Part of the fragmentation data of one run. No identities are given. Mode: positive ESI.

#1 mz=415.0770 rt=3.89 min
107.0379 [0.10] 112.1097 [0.09] 127.0410 [0.06] 146.1165 [0.06] 149.0894 [0.07] 149.1463 [0.05] 165.1039 [0.05] 243.0300 [0.05] 259.0607 [0.05] 281.0943 [0.07] 283.0582 [1.00] 284.0650 [0.23] 309.0675 [0.07] 313.0797 [0.10] 316.1884 [0.06] 319.0791 [0.05] 323.0823 [0.05] 323.0985 [0.07] 337.0746 [0.53] 338.0721 [0.09] 349.0722 [0.18] 351.0750 [0.08] 367.0819 [0.14] 379.0884 [0.16] 380.0680 [0.05] 397.0928 [0.20] 397.1028 [0.07] 398.1258 [0.06].

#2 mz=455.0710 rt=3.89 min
93.0608 [0.09] 107.0849 [0.09] 114.0983 [0.12] 225.2029 [0.08] 243.0932 [0.08] 253.1558 [0.08] 270.1176 [0.10] 275.1258 [0.08] 277.1696 [0.11] 278.1552 [0.11] 293.0471 [0.09] 302.1200 [0.07] 305.0457 [0.10] 305.0668 [0.18] 316.1870 [0.16] 321.1822 [0.08] 328.1107 [0.08] 335.0560 [0.10] 340.0601 [0.07] 365.0779 [0.15] 401.0573 [0.10] 413.9851 [0.13] 419.0781 [0.15] 426.1909 [0.18] 437.0812 [0.45] 437.0939 [1.00] 437.1290 [0.10] 438.0887 [0.21].

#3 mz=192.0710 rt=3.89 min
92.0535 [0.04] 106.0670 [0.12] 107.0739 [0.32] 108.0814 [0.48] 108.0883 [0.08] 109.0857 [0.03] 117.0593 [0.04] 121.0327 [0.03] 131.0759 [0.04] 132.0811 [0.06] 134.0603 [0.43] 134.0677 [0.11] 135.0616 [0.08] 149.0829 [0.52] 150.0913 [1.00] 151.0552 [0.06] 174.0930 [0.03].

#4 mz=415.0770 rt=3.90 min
89.0613 [0.09] 191.0496 [0.09] 206.0290 [0.08] 211.1241 [0.11] 281.0881 [0.18] 283.0622 [1.00] 284.0618 [0.20] 286.1173 [0.12] 295.0573 [0.18] 300.0755 [0.08] 305.0924 [0.08] 309.0749 [0.43] 315.0985 [0.11] 323.0858 [0.16] 323.1012 [0.32] 333.0770 [0.11] 337.0649 [0.17] 337.0837 [0.15] 338.0881 [0.13] 349.0710 [0.18] 351.0863 [0.15] 355.0847 [0.11] 361.0745 [0.09] 379.0768 [0.11] 379.0876 [0.24] 397.0975 [0.28] 397.2024 [0.12] 398.2460 [0.12].

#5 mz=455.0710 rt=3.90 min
114.1045 [0.07] 133.0959 [0.06] 142.0511 [0.06] 156.0682 [0.11] 187.1131 [0.09] 197.0250 [0.07] 200.0656 [0.06] 211.1027 [0.06] 221.1288 [0.06] 281.0208 [0.08] 293.0706 [0.07] 305.0371 [0.25] 310.1403 [0.06] 329.1361 [0.08] 336.1162 [0.08] 351.1136 [0.06] 352.1836 [0.06] 357.1884 [0.06] 360.7041 [0.06] 365.0667 [0.19] 366.0731 [0.06] 410.1570 [0.17] 419.0612 [0.13] 420.1417 [0.06] 422.0687 [0.06] 426.9925 [0.06] 437.0832 [1.00] 439.0982 [0.07].

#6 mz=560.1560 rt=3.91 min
70.0695 [0.03] 191.1093 [0.07] 295.0619 [0.45] 295.0864 [0.03] 296.0707 [0.06] 299.0573 [0.03] 325.0665 [0.16] 325.0833 [0.10] 336.8146 [0.03] 337.0722 [0.07] 338.1985 [0.07] 349.0714 [0.41] 350.0740 [0.03] 372.1310 [0.03] 379.0789 [0.26] 391.0789 [0.21] 391.0971 [0.06] 392.0836 [0.03] 392.1044 [0.04] 409.0925 [0.63] 410.0990 [0.11] 427.1013 [1.00] 428.1074 [0.17] 445.1091 [0.09] 446.1237 [0.08] 455.1241 [0.03] 476.2687 [0.08] 507.1840 [0.04].

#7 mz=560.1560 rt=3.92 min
209.1239 [0.07] 295.0638 [0.66] 296.0557 [0.07] 296.0706 [0.12] 319.1696 [0.05] 320.1991 [0.05] 325.0649 [0.25] 325.0789 [0.13] 326.0731 [0.08] 349.0684 [0.27] 349.0821 [0.13] 379.0779 [0.35] 379.0992 [0.10] 380.0838 [0.07] 391.0738 [0.12] 391.0901 [0.29] 392.1063 [0.06] 400.1448 [0.07] 409.0947 [0.80] 410.0960 [0.26] 427.1055 [1.00] 428.0969 [0.08] 428.1140 [0.27] 435.2567 [0.09] 445.0961 [0.10] 445.1153 [0.09] 446.1156 [0.08] 543.3055 [0.06].

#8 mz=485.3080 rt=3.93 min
86.1001 [0.08] 114.0914 [0.68] 142.0998 [0.08] 210.1484 [0.25] 224.1317 [0.14] 225.1411 [0.08] 226.1927 [0.07] 227.1757 [0.92] 228.1624 [1.00] 228.1848 [0.13] 241.1520 [0.24] 242.1344 [0.10] 244.2036 [0.10] 244.2152 [0.19] 245.1937 [0.15] 322.2478 [0.12] 325.2055 [0.08] 340.2588 [0.62] 341.2470 [0.60] 342.2497 [0.10] 354.2334 [0.18] 354.2493 [0.09] 355.2242 [0.18] 357.2891 [0.18] 383.9995 [0.15] 450.3087 [0.11] 467.3156 [0.23] 467.3366 [0.08].

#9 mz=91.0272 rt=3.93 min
61.0061 [0.20] 63.0250 [0.28] 65.0366 [0.48] 65.0414 [1.00] 89.0400 [0.33].

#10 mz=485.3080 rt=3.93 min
91.0632 [0.10] 96.0796 [0.17] 114.0912 [0.70] 114.1001 [0.23] 115.0808 [0.14] 115.0950 [0.10] 131.1179 [0.14] 206.1188 [0.11] 210.1524 [0.12] 224.1290 [0.18] 227.1748 [1.00] 228.1600 [0.74] 241.1529 [0.11] 242.1354 [0.19] 243.1414 [0.12] 244.2004 [0.27] 310.2069 [0.10] 325.1979 [0.12] 340.2581 [0.32] 341.2408 [0.70] 341.2618 [0.14] 342.2559 [0.16] 354.2353 [0.16] 355.2314 [0.21] 439.1642 [0.10] 467.3242 [0.18] 468.1136 [0.19] 468.3013 [0.13].

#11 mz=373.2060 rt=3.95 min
86.0945 [0.06] 100.1169 [0.10] 114.0928 [1.00] 115.0919 [0.07] 128.0808 [0.09] 132.1065 [0.07] 175.0809 [0.06] 182.1596 [0.05] 210.1420 [0.13] 210.1542 [0.22] 222.0778 [0.05] 227.1797 [0.10] 228.1586 [0.70] 228.1752 [0.10] 229.1628 [0.09] 244.1019 [0.06] 245.2012 [0.07] 252.1563 [0.06] 270.1931 [0.14] 275.0854 [0.06] 276.0652 [0.06] 303.1145 [0.05] 333.1519 [0.09] 338.1067 [0.05] 352.7169 [0.05] 356.0349 [0.07] 356.1595 [0.06] 373.2024 [0.06].

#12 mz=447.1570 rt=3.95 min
132.9900 [0.51] 135.0890 [0.34] 163.1147 [0.43] 203.1496 [0.36] 217.0973 [0.50] 231.0711 [0.36] 235.1421 [0.45] 236.1415 [0.45] 244.1534 [0.39] 254.0758 [0.40] 273.0951 [0.47] 284.0322 [0.51] 285.0907 [0.32] 285.1289 [1.00] 286.1216 [0.43] 314.1620 [0.44] 325.0590 [0.38] 339.9731 [0.32] 343.1112 [0.38] 344.0377 [0.45] 354.1078 [0.35] 357.1830 [0.34] 401.1053 [0.52] 403.2108 [0.70] 429.0883 [0.48] 429.2486 [0.65] 430.2072 [0.48] 430.2803 [0.45].

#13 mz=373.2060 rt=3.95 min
84.0889 [0.08] 86.0975 [0.56] 91.0549 [0.08] 100.1129 [0.15] 106.0685 [0.09] 107.0639 [0.11] 113.0331 [0.06] 114.0929 [1.00] 200.0685 [0.08] 206.1199 [0.08] 210.1508 [0.19] 216.1304 [0.07] 223.1168 [0.13] 228.1574 [0.63] 228.1683 [0.21] 229.1636 [0.14] 273.0612 [0.06] 274.1184 [0.08] 275.0604 [0.07] 283.0883 [0.06] 293.1405 [0.07] 297.0339 [0.07] 297.0480 [0.13] 306.6656 [0.12] 308.1540 [0.06] 341.1569 [0.07] 357.2327 [0.07] 373.2059 [0.16].

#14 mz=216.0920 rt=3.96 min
67.0578 [0.05] 70.0303 [0.06] 81.0679 [0.23] 81.9548 [0.06] 83.0824 [0.12] 83.0881 [0.11] 98.0209 [1.00] 98.0273 [0.95] 100.0503 [0.28] 101.0372 [0.21] 115.0582 [0.09] 116.0352 [0.16] 119.0459 [0.08] 119.0548 [0.08] 127.0574 [0.12] 133.0328 [0.06] 133.9365 [0.14] 135.0572 [0.12] 135.0818 [0.06] 142.0675 [0.06] 143.0544 [0.18] 148.0536 [0.06] 157.0685 [0.06] 170.0593 [0.10] 173.0733 [0.06] 173.1235 [0.09] 182.1015 [0.07] 197.0598 [0.08].

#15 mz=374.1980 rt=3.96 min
69.0699 [0.08] 84.0504 [0.10] 86.0966 [1.00] 86.1023 [0.43] 87.1042 [0.06] 111.0508 [0.09] 158.0634 [0.10] 159.0524 [0.08] 197.1332 [0.07] 215.1260 [0.06] 215.1437 [0.09] 216.1102 [0.06] 225.1020 [0.12] 225.1222 [0.07] 243.1513 [0.06] 244.1392 [0.06] 275.0210 [0.07] 289.1640 [0.13] 292.1338 [0.06] 292.1920 [0.07] 299.0921 [0.06] 312.1000 [0.07] 314.2368 [0.09] 315.0762 [0.08] 315.2366 [0.08] 330.1687 [0.07] 333.0973 [0.09] 374.1951 [0.09].

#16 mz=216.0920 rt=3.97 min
80.0166 [0.11] 81.0720 [0.31] 81.0769 [0.10] 83.0907 [0.23] 98.0233 [1.00] 98.0326 [0.17] 101.0383 [0.17] 116.0326 [0.12] 119.0560 [0.08] 120.0490 [0.14] 125.0259 [0.11] 129.0230 [0.10] 134.0829 [0.09] 134.9951 [0.08] 140.0087 [0.08] 144.0829 [0.11] 146.0751 [0.09] 152.0403 [0.08] 152.1065 [0.07] 153.0726 [0.16] 154.0587 [0.08] 170.0958 [0.08] 174.0965 [0.14] 182.1056 [0.14] 188.0795 [0.11] 198.0536 [0.09] 199.0433 [0.07] 210.0954 [0.08].

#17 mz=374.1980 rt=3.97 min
70.0670 [0.12] 74.0291 [0.11] 84.0486 [0.09] 86.0932 [0.26] 86.0985 [1.00] 87.1012 [0.08] 114.0962 [0.11] 130.0565 [0.09] 149.1445 [0.14] 155.1204 [0.10] 172.0776 [0.10] 174.0868 [0.09] 175.1118 [0.08] 182.1577 [0.10] 225.1035 [0.12] 243.1380 [0.34] 248.8815 [0.08] 258.1407 [0.12] 265.0899 [0.09] 273.1417 [0.16] 279.1282 [0.16] 292.1320 [0.09] 293.1523 [0.08] 297.0338 [0.08] 311.2023 [0.09] 315.1378 [0.13] 350.2576 [0.08] 374.1983 [0.13].

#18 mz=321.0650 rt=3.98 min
98.0686 [0.46] 98.0728 [0.97] 112.0810 [0.36] 112.1124 [0.48] 123.0787 [0.30] 149.0941 [0.32] 157.0898 [0.55] 157.1051 [0.30] 163.1144 [0.68] 169.0851 [0.29] 177.0931 [0.33] 178.1329 [0.56] 182.0648 [0.62] 201.0315 [0.29] 201.0433 [0.60] 205.1039 [1.00] 207.0648 [0.57] 211.0783 [0.72] 217.0803 [0.32] 218.1599 [0.29] 219.0046 [0.33] 222.1112 [0.59] 231.0780 [0.31] 239.1432 [0.46] 249.1041 [0.32] 276.2148 [0.46] 277.1541 [0.91] 303.1747 [0.29].

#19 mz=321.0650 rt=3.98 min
109.0629 [0.69] 112.1079 [0.50] 114.0920 [0.45] 145.0398 [0.74] 149.0255 [0.53] 152.0204 [0.82] 159.0363 [0.58] 176.1084 [0.95] 180.1160 [0.58] 203.1248 [0.85] 205.0880 [1.00] 205.1035 [0.46] 209.0504 [0.47] 222.0998 [0.51] 222.1146 [0.73] 222.1246 [0.47] 223.1466 [0.45] 226.0919 [0.70] 233.1716 [0.69] 235.0134 [0.42] 237.0677 [0.59] 239.1328 [0.54] 240.1136 [0.59] 242.0954 [0.55] 248.1186 [0.46] 258.1853 [0.51] 281.1404 [0.43] 304.1845 [0.58].

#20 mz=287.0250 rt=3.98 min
91.0603 [0.16] 93.0337 [0.24] 109.0302 [0.16] 121.0272 [1.00] 131.0882 [0.20] 133.0345 [0.17] 137.0241 [0.69] 139.0782 [0.20] 141.1084 [0.15] 147.0436 [0.23] 153.0149 [0.62] 153.0247 [0.41] 161.0582 [0.20] 165.0167 [0.84] 165.0278 [0.28] 178.9704 [0.17] 193.0225 [0.17] 197.1063 [0.26] 206.0841 [0.30] 206.1177 [0.30] 213.0559 [0.68] 231.0633 [0.44] 241.0530 [0.50] 242.0528 [0.48] 242.1978 [0.16] 258.0591 [0.34] 260.0523 [0.24] 270.2020 [0.17].

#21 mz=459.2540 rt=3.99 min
87.0486 [0.14] 89.0574 [0.41] 89.0638 [0.92] 96.0438 [0.11] 99.0424 [0.13] 100.1130 [0.11] 117.0664 [0.16] 130.0890 [0.19] 133.0856 [1.00] 143.1246 [0.10] 166.0851 [0.10] 197.1299 [0.10] 254.1238 [0.10] 258.1697 [0.14] 272.1639 [0.10] 276.1679 [0.19] 283.0767 [0.14] 334.0918 [0.11] 342.8544 [0.14] 355.0715 [0.09] 359.1294 [0.15] 365.0689 [0.10] 367.1116 [0.09] 377.0676 [0.17] 387.1839 [0.12] 409.0406 [0.12] 413.1913 [0.09] 441.1506 [0.27].

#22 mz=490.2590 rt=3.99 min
87.0406 [0.19] 87.0455 [0.50] 89.0581 [0.39] 103.0399 [1.00] 120.0797 [0.08] 129.0541 [0.08] 131.0826 [0.18] 133.0840 [0.41] 133.0944 [0.24] 142.0496 [0.10] 147.0635 [0.15] 147.0758 [0.20] 159.0732 [0.09] 168.0672 [0.11] 191.0885 [0.08] 209.1402 [0.10] 226.1119 [0.09] 253.0847 [0.08] 261.0936 [0.09] 280.1467 [0.07] 287.0619 [0.09] 295.1807 [0.09] 316.1116 [0.08] 367.0908 [0.08] 370.6881 [0.11] 429.1664 [0.17] 455.1539 [0.14] 473.2446 [0.11].

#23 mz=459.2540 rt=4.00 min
69.0688 [0.06] 84.0411 [0.05] 89.0604 [1.00] 89.0674 [0.26] 103.0421 [0.05] 117.0946 [0.07] 133.0852 [0.98] 134.0923 [0.07] 136.0839 [0.05] 142.1197 [0.05] 177.1171 [0.05] 204.1088 [0.06] 208.0592 [0.10] 215.1554 [0.09] 221.1158 [0.08] 229.1160 [0.06] 259.1699 [0.05] 283.0625 [0.06] 286.1161 [0.09] 300.0456 [0.05] 311.1048 [0.05] 323.1448 [0.05] 327.0862 [0.08] 328.9261 [0.05] 331.1013 [0.05] 350.1964 [0.05] 377.1776 [0.05] 406.0981 [0.06].

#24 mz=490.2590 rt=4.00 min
87.0486 [0.15] 89.0575 [0.39] 89.0631 [0.32] 90.0676 [0.10] 103.0379 [0.90] 103.0464 [0.36] 104.0437 [0.26] 116.0777 [0.30] 130.0516 [0.10] 131.0759 [0.19] 133.0857 [1.00] 147.0624 [0.31] 177.1186 [0.19] 180.9912 [0.20] 191.0942 [0.12] 192.1035 [0.10] 219.1219 [0.10] 221.1273 [0.12] 249.1614 [0.14] 295.8916 [0.09] 298.1294 [0.12] 330.1094 [0.09] 347.1346 [0.11] 377.1081 [0.13] 391.0895 [0.11] 422.2472 [0.13] 429.1665 [0.52] 473.2098 [0.11].

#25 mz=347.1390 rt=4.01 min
220.1079 [0.03] 251.0963 [0.04] 289.1656 [1.00] 290.1647 [0.12] 312.0843 [0.05].

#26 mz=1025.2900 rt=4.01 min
127.0403 [0.07] 253.0719 [0.03] 271.0799 [0.09] 287.0556 [1.00] 288.0523 [0.04] 288.0686 [0.04] 289.0924 [0.13] 397.1110 [0.05] 415.1247 [0.10] 433.1339 [0.11] 451.1372 [0.04] 737.1972 [0.09] 738.2019 [0.03].

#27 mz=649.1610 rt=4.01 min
99.0416 [0.06] 222.1126 [0.06] 237.0443 [0.05] 277.0020 [0.20] 288.0723 [0.09] 327.0378 [0.09] 334.1591 [0.06] 356.1858 [0.09] 404.1372 [0.06] 405.1346 [0.07] 455.3716 [0.06] 478.1667 [0.06] 488.1202 [0.06] 518.0778 [0.05] 523.1223 [0.09] 523.1508 [1.00] 524.1556 [0.08] 548.1202 [0.08] 555.1928 [0.06] 568.7626 [0.08] 572.2062 [0.05] 609.1008 [0.09] 619.4239 [0.32] 626.8997 [0.06] 631.2159 [0.06] 632.1940 [0.06] 632.2603 [0.06] 643.3362 [0.05].

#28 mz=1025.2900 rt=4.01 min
127.0378 [0.03] 145.0525 [0.04] 271.0838 [0.08] 287.0560 [1.00] 288.0594 [0.09] 289.0929 [0.12] 397.1111 [0.05] 415.1254 [0.10] 433.1329 [0.10] 451.1463 [0.06] 701.1643 [0.03] 737.1941 [0.14] 738.1964 [0.04].

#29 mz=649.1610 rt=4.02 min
101.0790 [0.25] 111.0480 [0.28] 125.0943 [0.21] 155.0414 [0.26] 202.0729 [0.17] 259.1238 [0.21] 311.1789 [0.21] 337.1331 [0.30] 339.0841 [0.15] 346.7016 [0.23] 379.1412 [0.18] 406.1127 [0.16] 408.2016 [0.22] 416.1763 [0.24] 473.7356 [0.48] 505.1964 [0.19] 522.0108 [0.17] 523.1472 [1.00] 524.1423 [0.32] 524.1746 [0.21] 587.2241 [0.18] 616.2686 [0.16] 619.3594 [0.18] 619.4048 [0.90] 621.9728 [0.17] 632.2515 [0.35] 637.0330 [0.15] 641.3073 [0.15].

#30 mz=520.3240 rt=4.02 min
127.0874 [0.14] 130.0481 [0.15] 133.0879 [0.49] 182.0894 [0.13] 191.0711 [0.12] 300.0741 [0.27] 313.0060 [0.13] 315.1657 [0.13] 324.1933 [0.30] 336.2533 [0.13] 341.1269 [0.15] 341.6927 [0.13] 357.0874 [0.14] 358.2609 [1.00] 366.1284 [0.21] 375.2339 [0.16] 376.2184 [0.21] 378.2200 [0.19] 380.2598 [0.21] 394.2350 [0.36] 395.2180 [0.13] 400.2772 [0.16] 418.2472 [0.15] 440.3015 [0.16] 465.2619 [0.13] 477.1739 [0.15] 477.2391 [0.21] 503.2805 [0.18].

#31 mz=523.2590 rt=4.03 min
127.0485 [0.46] 138.0594 [0.49] 181.0961 [0.36] 188.0991 [0.53] 239.0368 [0.38] 245.0879 [0.37] 266.1792 [0.44] 301.1625 [0.37] 302.1025 [0.94] 309.0450 [0.44] 323.1494 [0.42] 343.0171 [0.85] 344.0186 [0.44] 348.1573 [0.51] 371.2878 [0.38] 393.0498 [0.56] 394.9831 [0.41] 413.1004 [0.51] 438.2598 [0.36] 447.0574 [0.63] 450.2637 [0.36] 460.1042 [0.36] 460.1234 [0.58] 479.1431 [0.40] 495.0821 [1.00] 496.0983 [0.46] 506.0881 [0.42] 506.2278 [0.54].

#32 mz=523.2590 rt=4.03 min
120.0771 [0.43] 145.0521 [0.45] 158.0612 [0.58] 159.0771 [0.39] 185.0907 [0.53] 208.1389 [0.40] 237.1682 [0.54] 253.1699 [0.36] 278.1034 [0.35] 287.0534 [0.82] 287.0635 [0.44] 310.1120 [0.47] 319.0067 [0.47] 347.0604 [0.43] 360.1342 [0.46] 361.1152 [0.41] 369.0230 [0.43] 438.0952 [0.63] 438.2569 [0.40] 440.0650 [0.46] 442.0964 [0.40] 451.1753 [0.49] 453.0760 [0.42] 471.0749 [1.00] 473.1163 [0.45] 480.2202 [0.42] 497.2432 [0.40] 505.1366 [0.81].

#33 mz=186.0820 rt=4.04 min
55.0550 [0.12] 63.9273 [0.04] 81.0323 [0.04] 83.0864 [1.00] 84.0906 [0.12] 86.0240 [0.29] 87.0143 [0.05] 91.0552 [0.04] 98.9872 [0.04] 100.9312 [0.05] 101.9622 [0.04] 104.0398 [0.07] 108.0755 [0.05] 118.1552 [0.04] 127.0565 [0.05] 129.0559 [0.05] 144.0521 [0.04] 157.0924 [0.04] 159.0529 [0.06] 159.1016 [0.05] 171.1033 [0.04] 171.1180 [0.05] 176.0374 [0.08] 186.0808 [0.06].

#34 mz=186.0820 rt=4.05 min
55.0509 [0.05] 55.0557 [0.31] 56.0562 [0.05] 79.0514 [0.04] 83.0859 [1.00] 84.0886 [0.21] 84.0937 [0.06] 84.9578 [0.11] 84.9619 [0.07] 86.0269 [0.39] 87.0106 [0.06] 87.0274 [0.05] 98.9674 [0.07] 104.0275 [0.04] 104.0335 [0.05] 106.0668 [0.04] 117.0702 [0.05] 119.0197 [0.06] 119.0858 [0.05] 130.0765 [0.05] 139.9764 [0.06] 141.0732 [0.04] 144.0563 [0.09] 146.0257 [0.10] 152.0623 [0.04] 156.0773 [0.05] 157.0856 [0.10] 158.0965 [0.08].

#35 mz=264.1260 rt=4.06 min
81.9978 [0.06] 83.0822 [0.06] 96.0787 [0.09] 107.0482 [0.08] 112.1114 [0.14] 118.9205 [0.06] 121.0265 [0.08] 122.0970 [0.05] 132.0404 [0.08] 132.0480 [0.09] 133.0537 [0.12] 133.0654 [0.05] 134.0322 [0.06] 134.0753 [0.05] 136.0752 [0.06] 137.0482 [0.05] 137.0614 [0.36] 138.0591 [0.05] 149.0451 [0.14] 149.0517 [0.08] 164.0708 [1.00] 165.0514 [0.12] 165.0744 [0.14] 183.0291 [0.05] 207.1036 [0.06] 246.1526 [0.11] 247.1515 [0.06] 248.1163 [0.05].

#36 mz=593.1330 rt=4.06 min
97.0272 [0.03] 127.0408 [0.12] 163.0631 [0.03] 287.0562 [1.00] 288.0601 [0.19] 329.0681 [0.06] 553.6590 [0.04].

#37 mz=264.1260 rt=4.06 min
81.0684 [0.05] 83.0842 [0.06] 95.0497 [0.04] 112.1120 [0.27] 112.1194 [0.08] 117.0728 [0.04] 122.0963 [0.05] 125.0598 [0.09] 128.0628 [0.05] 131.0080 [0.07] 132.0443 [0.20] 133.0490 [0.10] 133.0588 [0.10] 134.0541 [0.06] 134.0721 [0.04] 135.0934 [0.09] 137.0622 [0.27] 137.0811 [0.05] 146.0601 [0.06] 149.0477 [0.10] 162.0957 [0.05] 164.0713 [1.00] 165.0247 [0.05] 187.0438 [0.06] 187.0991 [0.05] 205.0566 [0.04] 210.1236 [0.06] 246.1494 [0.10].

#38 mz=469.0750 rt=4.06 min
81.0369 [0.25] 97.0343 [0.19] 103.0364 [0.11] 108.0532 [0.13] 114.0930 [0.15] 127.0373 [0.11] 128.0712 [0.11] 191.0765 [0.24] 201.0120 [0.24] 241.1589 [0.13] 243.0156 [0.11] 276.0398 [0.15] 276.0532 [0.10] 285.0359 [0.11] 285.0588 [0.39] 287.0579 [1.00] 307.9773 [0.11] 316.0478 [0.27] 322.1747 [0.12] 324.9996 [0.47] 325.0117 [0.18] 326.0103 [0.14] 354.0812 [0.25] 380.0577 [0.15] 385.0233 [0.15] 385.0351 [0.17] 385.2570 [0.11] 396.1195 [0.13].

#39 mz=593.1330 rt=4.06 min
85.0297 [0.06] 97.0296 [0.04] 103.0378 [0.06] 127.0393 [0.17] 127.0478 [0.04] 145.0452 [0.05] 145.0525 [0.03] 287.0556 [1.00] 287.1096 [0.05] 288.0548 [0.06] 378.2414 [0.04] 379.0473 [0.03] 429.1344 [0.04] 464.2314 [0.03] 466.2661 [0.04] 505.0324 [0.03] 533.2022 [0.04] 535.2254 [0.05] 575.3101 [0.05] 581.1218 [0.03] 585.1949 [0.04] 587.9329 [0.04].

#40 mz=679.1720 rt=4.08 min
70.0642 [0.17] 172.0638 [0.19] 207.0642 [0.17] 244.1480 [0.19] 245.0868 [0.20] 267.1237 [0.17] 306.2606 [0.16] 314.1974 [0.16] 391.0979 [0.83] 421.1634 [0.23] 463.7096 [0.18] 477.0976 [0.18] 492.0873 [0.18] 517.1299 [0.71] 523.0286 [0.20] 551.2262 [0.18] 553.1530 [1.00] 554.1595 [0.42] 564.1567 [0.24] 567.2465 [0.23] 597.3207 [0.19] 598.2073 [0.17] 611.3440 [0.17] 620.2533 [0.17] 633.4291 [0.20] 636.3557 [0.17] 661.1107 [0.22] 662.2389 [0.23].

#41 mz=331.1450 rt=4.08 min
111.0440 [0.04] 114.0883 [0.05] 123.0581 [0.09] 140.1067 [0.05] 144.0849 [0.04] 149.0340 [0.05] 149.0500 [0.04] 150.0189 [0.04] 150.0260 [0.03] 152.0427 [0.04] 168.9667 [0.03] 178.1647 [0.03] 184.1171 [0.03] 205.1114 [0.05] 205.1348 [0.49] 207.7992 [0.03] 216.1196 [0.05] 217.1058 [1.00] 218.1143 [0.05] 218.8682 [0.04] 232.0958 [0.04] 245.1284 [0.04] 249.0891 [0.05] 249.2036 [0.05] 287.2148 [0.09] 301.1601 [0.03].

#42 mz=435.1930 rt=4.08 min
102.0903 [0.71] 120.0797 [0.46] 126.0564 [0.72] 147.1161 [0.85] 152.0434 [0.55] 164.0740 [0.41] 171.1081 [0.84] 187.1507 [0.46] 221.1398 [0.66] 240.1112 [0.45] 246.0927 [0.43] 249.0411 [0.54] 254.1661 [0.60] 259.1104 [0.35] 268.1772 [0.52] 275.0804 [1.00] 284.1540 [0.34] 287.1061 [0.40] 296.1234 [0.34] 305.1732 [0.45] 312.1827 [0.34] 328.1059 [0.48] 336.2332 [0.67] 340.0116 [0.48] 347.1650 [0.41] 348.0870 [0.43] 363.1328 [0.41] 417.1920 [0.43].

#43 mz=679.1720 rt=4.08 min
110.0983 [0.21] 131.0681 [0.11] 148.0848 [0.12] 169.0532 [0.13] 247.0659 [0.19] 297.1386 [0.13] 313.9722 [0.17] 321.2089 [0.16] 364.1479 [0.12] 384.0742 [0.14] 448.9847 [0.27] 481.1714 [0.22] 533.8240 [0.40] 553.1503 [0.24] 553.1661 [0.21] 553.1887 [0.19] 570.1100 [0.23] 572.2946 [0.13] 585.8726 [0.15] 599.1735 [0.17] 618.2169 [0.18] 624.5750 [0.23] 624.7542 [0.13] 635.2201 [0.13] 636.3180 [0.57] 661.2394 [0.15] 671.2997 [0.12] 679.1633 [1.00].

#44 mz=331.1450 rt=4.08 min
101.0622 [0.06] 111.0464 [0.05] 121.0334 [0.05] 123.0557 [0.13] 137.1286 [0.03] 149.0332 [0.04] 150.0212 [0.15] 151.0185 [0.05] 162.0960 [0.03] 182.1130 [0.03] 205.1334 [0.70] 206.1330 [0.05] 215.0891 [0.06] 217.1056 [1.00] 218.1118 [0.04] 232.0979 [0.07] 250.1208 [0.04] 301.1696 [0.03] 315.1324 [0.05].

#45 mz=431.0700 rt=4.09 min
121.0276 [0.28] 122.0391 [0.16] 161.0286 [0.24] 185.0800 [0.10] 196.1539 [0.11] 225.1058 [0.19] 227.0533 [0.11] 231.1537 [0.12] 255.1189 [0.13] 259.1201 [0.14] 269.1605 [0.20] 278.0820 [0.12] 305.0680 [1.00] 307.9757 [0.10] 311.0656 [0.09] 325.0699 [0.18] 329.0786 [0.14] 329.0977 [0.11] 330.0862 [0.13] 389.0702 [0.12] 389.0831 [0.10] 391.2146 [0.15] 403.1470 [0.19] 413.1271 [0.14] 413.1601 [0.21] 414.2471 [0.11] 414.2705 [0.17] 414.2899 [0.27].

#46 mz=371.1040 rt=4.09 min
83.0572 [0.47] 91.0617 [0.54] 97.0334 [0.64] 109.0664 [0.49] 112.0836 [0.56] 123.0191 [0.93] 123.0554 [0.56] 124.0469 [0.53] 129.1136 [0.58] 145.0446 [0.49] 161.1337 [0.85] 170.0295 [0.70] 179.1170 [0.71] 183.1216 [0.80] 184.1406 [0.97] 198.1163 [0.71] 210.9951 [0.47] 215.1535 [0.64] 216.1665 [0.51] 243.0855 [0.49] 244.1365 [0.58] 246.0840 [0.78] 246.9824 [0.70] 251.0969 [0.78] 256.0735 [0.64] 289.0967 [1.00] 295.1225 [0.83] 311.1509 [0.75].

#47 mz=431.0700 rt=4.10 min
72.0791 [0.07] 103.0496 [0.06] 116.0405 [0.20] 147.0142 [0.06] 149.0732 [0.07] 150.0642 [0.21] 152.1482 [0.07] 155.1029 [0.06] 185.0445 [0.13] 186.1113 [0.07] 193.0630 [0.16] 212.0986 [0.06] 213.2047 [0.07] 219.1270 [0.09] 245.0697 [0.06] 269.0742 [0.09] 279.1795 [0.07] 304.8481 [0.14] 305.0685 [1.00] 306.0721 [0.07] 317.1435 [0.09] 335.1649 [0.08] 359.1391 [0.06] 388.0695 [0.07] 388.2690 [0.16] 389.0945 [0.16] 413.1274 [0.09] 415.2278 [0.09].

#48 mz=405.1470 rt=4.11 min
107.0611 [0.45] 112.1121 [0.20] 149.0234 [0.47] 165.1240 [0.19] 166.0567 [0.27] 197.1164 [0.38] 207.0638 [0.40] 211.1035 [0.20] 213.1675 [0.30] 232.1223 [0.21] 241.1352 [0.28] 241.1430 [0.40] 252.0937 [0.18] 255.1171 [0.26] 261.1359 [0.21] 285.1354 [0.27] 299.1425 [0.18] 299.1517 [0.69] 309.1310 [0.18] 330.1718 [0.23] 338.1526 [0.25] 347.1625 [0.92] 347.1769 [1.00] 348.1736 [0.64] 361.2521 [0.19] 365.0949 [0.31] 369.0187 [0.30] 374.1630 [0.18].

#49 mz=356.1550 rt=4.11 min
86.9716 [0.11] 100.1092 [0.11] 100.1148 [0.18] 107.0499 [1.00] 108.0557 [0.10] 119.0495 [0.34] 119.0548 [0.16] 119.0622 [0.08] 119.0905 [0.09] 131.0689 [0.24] 135.0752 [0.13] 135.0820 [0.10] 140.0695 [0.16] 147.0455 [0.20] 147.0594 [0.13] 152.0730 [0.14] 170.0686 [0.09] 189.1035 [0.10] 230.0922 [0.10] 239.0608 [0.11] 239.0742 [0.30] 256.0967 [0.09] 271.0974 [0.15] 283.1492 [0.17] 284.0845 [0.17] 298.0905 [0.16] 311.1398 [0.09] 339.2266 [0.12].

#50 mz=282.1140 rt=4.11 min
81.0376 [0.06] 83.0879 [0.10] 112.1089 [0.05] 119.0824 [0.08] 123.0877 [0.05] 133.0311 [0.06] 137.0750 [0.05] 147.0618 [0.08] 154.0650 [0.09] 154.0889 [0.06] 160.0282 [0.06] 164.1102 [0.08] 172.0770 [0.09] 182.0415 [0.12] 182.0597 [0.14] 182.1664 [0.07] 193.0785 [0.05] 198.0981 [0.09] 200.0712 [1.00] 200.0841 [0.16] 201.0654 [0.16] 201.0851 [0.15] 218.0549 [0.05] 236.1497 [0.05] 264.1980 [0.17] 264.2424 [0.11] 265.1977 [0.09] 275.1029 [0.08].

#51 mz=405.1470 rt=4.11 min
149.0196 [0.13] 149.0279 [0.16] 150.0544 [0.07] 184.0778 [0.07] 188.1485 [0.12] 207.0641 [0.18] 207.0745 [0.17] 215.0578 [0.08] 217.1144 [0.06] 226.0534 [0.08] 231.0823 [0.09] 255.1171 [0.12] 279.1357 [0.08] 282.1009 [0.08] 299.1442 [0.35] 301.1187 [0.13] 303.1442 [0.14] 309.0915 [0.16] 310.3402 [0.11] 316.1260 [0.14] 342.1346 [0.07] 347.0729 [0.16] 347.1689 [1.00] 387.1406 [0.14] 387.1815 [0.24] 387.2150 [0.11] 388.1690 [0.07] 390.0096 [0.08].

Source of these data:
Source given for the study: cover crops
Preparation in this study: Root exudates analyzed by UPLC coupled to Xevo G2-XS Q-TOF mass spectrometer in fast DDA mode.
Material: root exudate
Dataset: CoverCrop RootExudates LCMS/MS DDA
Keywords: cover crops
